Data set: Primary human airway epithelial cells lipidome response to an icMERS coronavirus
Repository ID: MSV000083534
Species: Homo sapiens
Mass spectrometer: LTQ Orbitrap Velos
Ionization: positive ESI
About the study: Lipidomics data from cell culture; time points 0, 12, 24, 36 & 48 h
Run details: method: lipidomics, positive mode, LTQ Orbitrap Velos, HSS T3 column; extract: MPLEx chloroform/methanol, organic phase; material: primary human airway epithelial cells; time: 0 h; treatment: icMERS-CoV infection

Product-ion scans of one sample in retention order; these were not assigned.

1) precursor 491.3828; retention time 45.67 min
(299.242 51) (328.221 54) (329.321 70) (330.317 109) (333.335 43) (341.028 41) (371.242 47) (406.217 47) (407.252 46) (415.414 44) (417.414 59) (431.260 149) (433.169 152) (447.495 64) (455.286 77) (473.414 1000) (474.386 131) (483.001 126)

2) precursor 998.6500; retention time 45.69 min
(307.285 76) (360.333 110) (492.802 200) (493.583 83) (494.505 135) (578.588 91) (641.545 85) (687.646 81) (690.426 107) (756.718 119) (762.735 119) (767.104 107) (782.460 113) (791.466 77) (805.360 78) (818.964 121) (836.794 218) (877.710 159) (878.665 336) (879.818 189) (912.560 130) (913.637 316) (935.569 114) (938.900 508) (940.247 92) (966.657 121) (980.671 1000) (981.870 312)

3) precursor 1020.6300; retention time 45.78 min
(856.851 183) (857.756 1000) (858.757 807) (859.754 117)

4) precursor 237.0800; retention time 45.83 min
(116.968 515) (134.978 82) (195.036 1000) (237.083 144)

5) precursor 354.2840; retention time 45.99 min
(103.049 1000) (175.076 709) (335.376 66) (336.371 120) (337.253 383)

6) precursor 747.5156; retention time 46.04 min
(184.073 1000) (185.077 145) (463.218 85) (465.230 46)

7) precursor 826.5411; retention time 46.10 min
(184.072 132) (222.030 147) (308.313 80) (463.422 86) (478.416 89) (485.188 105) (491.213 96) (544.434 126) (599.782 96) (605.761 84) (641.653 224) (660.133 114) (715.027 109) (725.746 246) (739.603 449) (741.694 550) (746.116 130) (751.630 97) (766.632 233) (767.665 241) (782.552 121) (784.400 95) (790.755 200) (794.935 102) (797.846 135) (800.593 256) (808.627 1000) (809.484 344)

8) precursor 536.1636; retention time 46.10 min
(149.045 490) (167.055 199) (221.084 99) (223.063 88) (225.043 42) (239.095 66) (281.051 530) (299.061 1000) (341.017 66) (344.976 245) (359.028 151) (415.036 353)

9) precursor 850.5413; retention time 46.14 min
(286.984 77) (470.299 68) (473.332 123) (498.306 87) (535.373 61) (537.536 86) (558.329 65) (594.357 74) (651.693 96) (665.755 182) (677.311 100) (706.645 62) (716.634 80) (752.769 68) (763.697 1000) (764.453 149) (765.700 240) (776.967 82) (787.551 218) (790.594 93) (791.542 411) (792.604 922) (804.744 78) (807.589 195) (814.377 117) (815.679 68) (832.669 429) (833.777 133)

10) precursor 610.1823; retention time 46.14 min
(149.045 191) (167.055 66) (221.084 277) (239.094 181) (281.050 141) (285.009 389) (299.061 260) (344.976 64) (355.069 1000) (400.984 118) (415.035 101) (418.994 100)

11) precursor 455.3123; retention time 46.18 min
(171.138 170) (175.106 172) (237.155 143) (245.260 109) (259.191 108) (267.146 156) (295.324 127) (299.300 144) (309.732 133) (315.263 397) (325.306 335) (329.399 152) (343.366 197) (352.972 107) (357.362 111) (370.113 124) (371.223 575) (393.358 142) (395.162 745) (397.324 398) (398.125 178) (399.364 147) (410.342 135) (411.965 110) (413.409 205) (419.275 177) (436.651 1000) (447.188 110)

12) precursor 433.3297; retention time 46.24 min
(85.087 322) (99.088 176) (127.155 603) (141.104 805) (149.034 168) (195.127 94) (275.107 995) (287.737 42) (289.108 1000) (289.800 45) (293.202 274) (307.203 291) (321.001 74) (415.435 143) (416.334 75)

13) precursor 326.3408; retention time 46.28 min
(123.054 122) (132.147 127) (140.134 111) (152.033 44) (166.062 100) (191.246 55) (198.124 49) (202.110 56) (207.151 124) (210.112 113) (214.147 88) (221.779 56) (224.139 52) (229.113 70) (232.270 80) (242.058 57) (250.969 252) (266.181 213) (269.121 53) (279.291 64) (281.207 110) (282.319 108) (284.123 1000) (285.172 73) (290.296 140) (298.368 118) (308.220 834) (309.258 355)

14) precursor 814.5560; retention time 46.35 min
(184.161 603) (297.256 92) (433.374 225) (435.452 127) (476.304 147) (489.409 135) (491.530 98) (532.465 114) (550.693 122) (570.926 98) (606.960 122) (607.766 177) (615.263 97) (625.023 97) (628.852 81) (629.654 1000) (655.550 133) (718.755 117) (719.840 104) (725.742 93) (735.628 93) (740.712 386) (754.876 113) (755.738 261) (756.771 172) (782.893 100) (796.700 195) (797.533 150)

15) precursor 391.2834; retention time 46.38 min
(71.087 138) (113.051 323) (148.978 985) (166.969 197) (261.087 203) (279.112 1000) (373.280 47)

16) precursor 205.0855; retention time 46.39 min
(107.106 83) (129.093 61) (135.029 205) (146.939 267) (147.991 141) (149.085 1000) (161.147 69) (163.137 290) (164.100 294) (177.173 107) (187.164 213) (188.219 226)

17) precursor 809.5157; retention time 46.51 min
(183.981 70) (339.370 46) (447.283 48) (453.169 153) (454.907 46) (471.275 87) (475.301 52) (483.230 88) (493.583 49) (497.348 88) (499.349 41) (612.552 48) (624.652 49) (626.611 112) (724.520 921) (725.392 65) (746.501 44) (749.701 132) (750.631 1000) (751.582 94) (765.800 92) (773.375 45) (791.535 375) (792.522 209)

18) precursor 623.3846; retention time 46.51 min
(399.135 130) (455.197 791) (511.260 1000) (567.322 188)

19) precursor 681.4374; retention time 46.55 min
(341.301 61) (495.283 43) (531.698 63) (551.467 102) (561.705 90) (569.527 1000) (570.864 72) (583.445 85) (594.425 61) (597.187 63) (603.692 58) (605.497 69) (621.445 110) (622.692 80) (625.431 95) (633.144 45) (636.882 42) (645.529 87) (649.707 42) (662.835 71) (663.633 275) (664.656 150)

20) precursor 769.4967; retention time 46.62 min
(431.261 896) (433.361 271) (457.272 459) (459.297 1000) (628.648 48) (684.581 41) (751.736 150)

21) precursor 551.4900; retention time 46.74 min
(121.076 147) (122.076 109) (123.066 126) (135.123 109) (137.130 134) (138.171 104) (165.201 87) (211.227 115) (219.259 179) (220.192 94) (222.251 97) (237.242 1000) (238.229 971) (239.278 962) (240.279 390) (241.249 176) (294.313 126) (296.367 81) (337.341 86) (475.549 86) (477.504 270) (491.540 364) (492.690 87) (493.403 161) (495.499 108) (505.445 81) (533.416 790) (534.583 347)

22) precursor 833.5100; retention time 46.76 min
(282.979 1000) (283.984 396) (285.053 292) (355.152 86) (356.172 47) (549.701 89) (550.693 148) (551.613 396) (571.559 55) (572.605 111) (573.631 373) (591.663 81) (697.822 63) (748.624 61) (773.727 58) (815.700 113) (816.616 43)

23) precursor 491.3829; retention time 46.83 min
(123.138 62) (165.184 63) (333.003 47) (377.450 54) (379.377 56) (385.387 56) (391.410 47) (403.359 51) (431.347 237) (432.413 48) (433.389 64) (434.468 84) (455.499 101) (459.535 60) (460.740 46) (463.420 42) (473.504 1000) (474.564 183) (482.925 194)

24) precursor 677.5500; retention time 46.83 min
(184.073 1000) (185.077 292) (186.077 119)

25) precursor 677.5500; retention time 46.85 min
(184.038 1000) (185.038 320) (186.070 122) (659.669 137)

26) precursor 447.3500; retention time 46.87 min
(85.109 173) (99.098 83) (141.062 558) (149.008 55) (167.010 107) (288.340 69) (289.189 514) (307.203 1000) (429.318 246) (431.163 223)

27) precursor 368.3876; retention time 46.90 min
(103.107 74) (116.086 232) (123.095 101) (132.175 413) (140.134 217) (183.037 76) (187.110 71) (194.181 120) (194.928 151) (199.181 108) (212.119 195) (238.151 86) (256.200 76) (266.281 89) (268.237 142) (292.324 109) (294.324 192) (308.296 112) (310.289 367) (312.259 146) (324.321 71) (326.210 91) (327.194 261) (332.409 167) (349.406 100) (351.420 1000)

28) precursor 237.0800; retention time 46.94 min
(116.968 519) (134.978 85) (195.036 1000) (237.083 145)

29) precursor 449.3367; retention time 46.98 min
(109.092 87) (123.104 130) (141.110 66) (142.162 46) (151.152 87) (290.318 48) (308.289 47) (309.270 118) (361.441 48) (389.291 78) (391.475 94) (413.460 137) (431.436 1000) (432.318 61) (433.172 70)

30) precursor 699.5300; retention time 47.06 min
(146.982 133) (514.458 145) (515.462 391) (516.465 854) (639.454 296) (640.458 1000) (699.531 194)

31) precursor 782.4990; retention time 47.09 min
(146.981 184) (184.073 97) (514.458 950) (599.500 45) (638.451 1000) (697.524 216)

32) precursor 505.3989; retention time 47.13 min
(174.225 48) (193.237 51) (281.103 52) (282.230 51) (355.033 71) (417.249 64) (427.424 76) (431.484 50) (445.408 190) (446.305 51) (447.407 254) (449.486 113) (459.425 124) (463.525 56) (469.572 101) (487.540 1000) (493.480 55) (497.035 244)

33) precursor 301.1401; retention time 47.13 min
(106.909 16) (214.251 18) (240.232 82) (245.078 28) (247.281 14) (282.316 50) (301.141 1000)

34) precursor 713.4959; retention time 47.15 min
(155.010 55) (162.955 1000) (184.074 73) (530.432 99) (654.424 463)

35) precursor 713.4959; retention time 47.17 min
(475.377 60) (530.504 52) (654.534 1000) (655.497 48) (696.466 57)

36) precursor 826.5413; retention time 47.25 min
(114.941 45) (184.073 1000) (227.200 161) (228.204 134) (255.231 249) (256.236 120) (283.085 41) (385.460 42) (641.506 69) (643.514 92) (672.804 41) (689.959 41) (722.990 42)

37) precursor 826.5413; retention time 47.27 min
(184.139 489) (227.181 419) (228.197 248) (255.266 377) (357.341 215) (387.462 140) (389.322 191) (422.128 134) (449.521 125) (470.433 141) (574.330 134) (627.771 139) (641.615 327) (671.576 259) (685.769 244) (712.755 139) (724.558 120) (732.761 172) (739.717 186) (741.729 575) (766.552 234) (767.698 1000) (768.941 293) (772.408 384) (790.720 294) (794.733 117) (808.849 309) (809.637 546)

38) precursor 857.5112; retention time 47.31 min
(283.053 1000) (575.603 437) (597.615 558) (615.683 69)

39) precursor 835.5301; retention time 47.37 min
(183.949 90) (269.014 109) (355.079 113) (356.102 128) (357.198 78) (478.398 92) (479.239 190) (481.393 225) (553.323 191) (574.705 87) (575.670 202) (577.459 85) (579.418 82) (581.382 99) (636.609 165) (696.742 107) (700.781 145) (720.339 72) (747.651 196) (748.652 1000) (750.659 714) (761.564 335) (775.704 314) (776.787 387) (777.611 155) (789.947 169) (817.579 884) (818.583 148)

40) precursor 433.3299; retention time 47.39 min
(85.108 274) (99.090 133) (127.127 394) (141.054 519) (149.009 347) (275.140 957) (289.094 1000) (293.186 187) (307.275 191) (320.981 149) (322.937 109) (415.411 311) (416.327 156)

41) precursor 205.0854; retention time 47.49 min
(105.041 71) (107.029 41) (109.060 61) (121.127 122) (127.007 49) (128.173 69) (134.106 81) (143.186 155) (146.105 82) (148.997 1000) (163.105 297) (163.948 269) (177.207 176) (187.187 563) (188.957 75)

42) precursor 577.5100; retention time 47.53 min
(121.106 91) (123.047 91) (135.070 244) (136.113 101) (149.087 112) (151.120 116) (163.117 89) (219.194 139) (220.180 101) (237.255 622) (238.204 428) (239.206 123) (247.279 164) (248.274 178) (265.233 1000) (266.236 860) (293.354 91) (294.228 139) (321.341 330) (322.374 392) (323.273 127) (502.576 388) (503.542 112) (519.504 92) (520.750 94) (558.828 104) (559.576 410) (560.642 123)

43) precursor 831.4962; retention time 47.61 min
(283.036 1000) (549.595 357) (571.581 616) (589.585 45)

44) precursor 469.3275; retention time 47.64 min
(213.157 83) (241.277 43) (301.302 45) (329.210 1000) (330.113 129) (330.974 40) (337.247 59) (351.436 67) (385.269 43) (406.309 74) (408.462 55) (409.430 315) (410.355 52) (411.407 107) (427.508 141) (450.499 169) (451.412 508) (452.482 386) (461.298 43)

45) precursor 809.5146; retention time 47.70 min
(93.008 54) (98.006 46) (106.904 54) (119.978 54) (146.982 468) (184.073 1000) (185.076 82) (210.929 64) (244.772 73) (251.841 57) (272.274 55) (286.045 52) (328.273 75) (379.056 63) (480.859 58) (487.366 66) (519.444 96) (541.419 401) (605.764 63) (626.524 154) (665.412 255) (688.769 54) (693.264 56) (724.490 133) (730.771 65) (759.400 62)

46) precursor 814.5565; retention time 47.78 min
(184.028 724) (349.175 70) (447.060 77) (457.387 90) (458.374 147) (475.342 136) (477.204 70) (490.320 68) (558.345 95) (570.615 83) (586.444 123) (628.972 116) (629.747 1000) (634.386 62) (654.445 64) (657.000 149) (724.759 102) (726.588 74) (727.718 121) (729.728 240) (740.529 78) (755.563 119) (756.852 184) (770.439 135) (779.698 137) (785.296 110) (796.740 489) (797.554 218)

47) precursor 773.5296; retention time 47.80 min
(184.158 298) (185.161 85) (224.007 53) (311.305 149) (337.299 798) (339.346 1000) (449.504 58) (455.081 61) (523.727 73) (525.198 68) (587.548 88) (588.758 280) (601.687 140) (632.851 88) (671.551 71) (673.927 69) (675.708 254) (679.646 59) (685.714 90) (686.668 147) (697.771 60) (711.883 69) (713.415 190) (714.676 387) (715.792 139) (737.698 256) (755.616 819) (756.645 512)

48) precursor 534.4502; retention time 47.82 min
(199.091 114) (306.355 43) (321.270 105) (400.300 41) (447.206 127) (449.220 44) (462.492 61) (474.536 86) (475.435 204) (476.406 96) (477.384 48) (490.062 54) (498.579 90) (499.369 42) (506.506 41) (516.558 1000) (517.418 632)

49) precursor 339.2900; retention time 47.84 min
(97.059 122) (107.063 61) (109.134 190) (111.150 117) (121.042 110) (123.138 76) (125.011 64) (135.096 150) (139.080 45) (149.137 140) (151.189 61) (163.212 93) (165.161 50) (167.168 43) (177.129 45) (209.214 42) (227.267 40) (241.283 63) (251.218 42) (265.279 861) (279.172 70) (283.353 49) (303.354 134) (304.323 56) (321.297 1000) (322.341 83)

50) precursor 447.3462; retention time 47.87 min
(85.078 315) (99.080 213) (141.101 1000) (148.979 72) (167.017 48) (289.115 900) (307.189 913)

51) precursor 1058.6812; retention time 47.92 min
(554.645 329) (555.371 53) (572.679 1000) (697.907 64) (730.084 53) (734.728 305) (750.677 56) (812.489 71) (866.987 94) (879.795 96) (896.790 480) (897.886 61) (902.850 56) (918.981 59) (919.660 61) (941.460 96) (969.679 95) (970.804 64) (971.592 59) (973.738 253) (995.752 55) (998.488 182) (999.844 96) (1000.588 114) (1015.050 79) (1027.167 97) (1040.772 332) (1041.489 60)
